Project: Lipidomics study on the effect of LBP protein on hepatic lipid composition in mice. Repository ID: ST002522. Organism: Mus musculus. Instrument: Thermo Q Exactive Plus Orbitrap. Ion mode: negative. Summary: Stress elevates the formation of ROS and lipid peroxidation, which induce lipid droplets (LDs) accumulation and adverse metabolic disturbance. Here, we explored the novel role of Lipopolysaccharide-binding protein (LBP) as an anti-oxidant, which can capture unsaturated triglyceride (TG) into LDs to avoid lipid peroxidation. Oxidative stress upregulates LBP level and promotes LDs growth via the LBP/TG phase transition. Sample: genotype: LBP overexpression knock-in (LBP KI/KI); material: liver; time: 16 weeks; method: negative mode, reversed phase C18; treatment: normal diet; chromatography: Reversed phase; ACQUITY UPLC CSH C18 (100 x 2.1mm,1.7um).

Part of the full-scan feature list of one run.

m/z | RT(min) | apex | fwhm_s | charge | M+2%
266.1495 | 19.06 | 3.4e5 | 196 | - | -
289.7416 | 19.06 | 3.4e5 | 63 | - | -
473.6116 | 19.06 | 2.4e5 | 45 | - | -
459.3239 | 19.06 | 2.4e5 | 162 | - | -
297.8670 | 19.06 | 2.4e5 | 106 | - | -
299.8640 | 19.06 | 2.3e5 | 109 | - | -
219.8898 | 19.06 | 1.9e5 | 110 | - | -
745.4798 | 19.06 | 1.6e5 | 126 | 1 | -
213.0135 | 19.06 | 8.4e4 | 155 | - | -
403.2615 | 19.06 | 7.8e4 | 86 | - | -
675.9760 | 19.06 | 7.6e4 | 48 | - | -
644.9563 | 19.06 | 7.5e4 | 92 | - | -
220.8123 | 19.06 | 7.2e4 | 11 | - | -
585.0443 | 19.06 | 6.9e4 | 54 | - | -
402.6860 | 19.06 | 6.8e4 | 20 | - | -
215.0641 | 19.06 | 6.4e4 | 49 | - | -
694.9525 | 19.06 | 6.2e4 | 102 | - | -
310.7507 | 19.06 | 5.6e4 | 41 | - | -
377.6842 | 19.06 | 5.4e4 | 16 | - | -
469.6193 | 19.06 | 5.3e4 | 12 | - | -
626.0881 | 19.06 | 4.8e4 | 60 | - | -
587.0409 | 19.06 | 4.7e4 | 42 | - | -
416.0719 | 19.06 | 4.1e4 | 106 | - | -
566.1420 | 19.06 | 4.0e4 | 12 | - | -
604.1933 | 19.06 | 3.9e4 | 11 | - | -
292.0425 | 19.06 | 3.9e4 | 60 | - | -
502.1346 | 19.09 | 3.4e5 | 140 | - | -
207.8350 | 19.09 | 2.7e5 | 126 | - | -
267.1418 | 19.09 | 1.5e5 | 162 | - | -
493.2387 | 19.09 | 5.4e4 | 75 | - | -
299.2206 | 19.09 | 4.7e4 | 240 | - | -
254.8154 | 19.09 | 3.9e4 | 22 | - | -
504.1312 | 19.11 | 2.8e5 | 133 | 1 | -
415.0395 | 19.11 | 1.8e5 | 148 | 1 | -
534.1526 | 19.11 | 1.3e5 | 87 | - | -
536.1498 | 19.11 | 1.2e5 | 87 | - | -
209.8319 | 19.11 | 9.8e4 | 117 | - | -
215.0663 | 19.11 | 5.0e4 | 10 | - | -
434.8900 | 19.11 | 4.5e4 | 121 | - | -
295.1893 | 19.11 | 4.0e4 | 23 | - | -
527.3919 | 19.13 | 7.3e4 | 130 | - | -
355.9354 | 19.13 | 5.6e4 | 92 | - | -
339.1976 | 19.13 | 5.0e4 | 155 | - | -
735.4507 | 19.16 | 5.1e4 | 102 | - | -
415.1068 | 19.16 | 4.3e4 | 48 | - | -
221.8869 | 19.18 | 2.2e5 | 115 | - | -
201.9390 | 19.18 | 7.7e4 | 203 | - | -
253.9995 | 19.18 | 6.1e4 | 105 | - | -
700.4775 | 19.18 | 5.8e4 | 140 | - | -
513.1657 | 19.20 | 5.9e4 | 130 | - | -
348.8570 | 19.20 | 4.2e4 | 25 | - | -
237.9521 | 19.20 | 4.0e4 | 95 | - | -
347.8465 | 19.22 | 5.5e4 | 103 | - | -
231.0029 | 19.22 | 5.2e4 | 102 | - | -
516.1862 | 19.22 | 5.1e4 | 75 | - | -
318.9349 | 19.22 | 3.9e4 | 33 | - | -
205.8379 | 19.25 | 2.8e5 | 119 | - | -
495.1053 | 19.25 | 1.5e5 | 92 | - | -
317.9244 | 19.25 | 6.1e4 | 109 | - | -
205.0237 | 19.25 | 4.7e4 | 140 | - | -
323.9069 | 19.25 | 4.4e4 | 24 | - | -
514.1598 | 19.27 | 8.0e4 | 141 | - | -
269.8394 | 19.27 | 4.1e4 | 39 | - | -
389.8410 | 19.29 | 7.2e4 | 76 | - | -
484.8317 | 19.29 | 3.9e4 | 12 | - | -
303.1428 | 19.32 | 4.4e4 | 62 | - | -
267.1503 | 19.32 | 4.3e4 | 152 | - | -
564.2388 | 19.32 | 4.0e4 | 56 | - | -
325.2361 | 19.32 | 3.9e4 | 22 | - | -
299.7703 | 19.34 | 6.1e4 | 82 | - | -
518.1828 | 19.34 | 5.3e4 | 88 | - | -
257.2103 | 19.34 | 4.9e4 | 137 | - | -
244.9298 | 19.34 | 4.6e4 | 19 | - | -
311.1666 | 19.34 | 4.5e4 | 120 | - | -
406.8146 | 19.34 | 4.3e4 | 14 | - | -
206.9406 | 19.36 | 6.5e4 | 133 | - | -
385.9504 | 19.36 | 6.1e4 | 95 | - | -
616.2209 | 19.36 | 5.5e4 | 46 | - | -
204.9785 | 19.36 | 4.9e4 | 182 | - | -
331.8828 | 19.38 | 2.3e5 | 132 | - | -
341.9199 | 19.38 | 1.1e5 | 125 | - | -
553.8359 | 19.38 | 5.0e4 | 73 | - | -
513.3762 | 19.38 | 5.0e4 | 294 | - | -
223.8988 | 19.38 | 4.2e4 | 98 | - | -
364.9400 | 19.38 | 4.0e4 | 38 | - | -
554.2100 | 19.41 | 7.2e4 | 87 | - | -
307.8020 | 19.41 | 4.2e4 | 113 | - | -
523.1944 | 19.41 | 4.2e4 | 130 | - | -
308.8676 | 19.41 | 4.0e4 | 16 | - | -
323.1043 | 19.43 | 2.3e5 | 173 | - | -
309.8928 | 19.43 | 8.2e4 | 124 | - | -
317.0797 | 19.43 | 7.7e4 | 92 | - | -
272.0942 | 19.43 | 3.8e4 | 37 | - | -
321.8540 | 19.45 | 1.6e5 | 130 | - | -
544.1811 | 19.45 | 1.3e5 | 95 | - | -
503.1370 | 19.45 | 1.1e5 | 123 | - | -
301.8610 | 19.45 | 7.8e4 | 105 | - | -
242.8962 | 19.45 | 5.5e4 | 105 | - | -
244.8931 | 19.45 | 4.7e4 | 27 | - | -
744.9500 | 19.45 | 4.4e4 | 20 | - | -
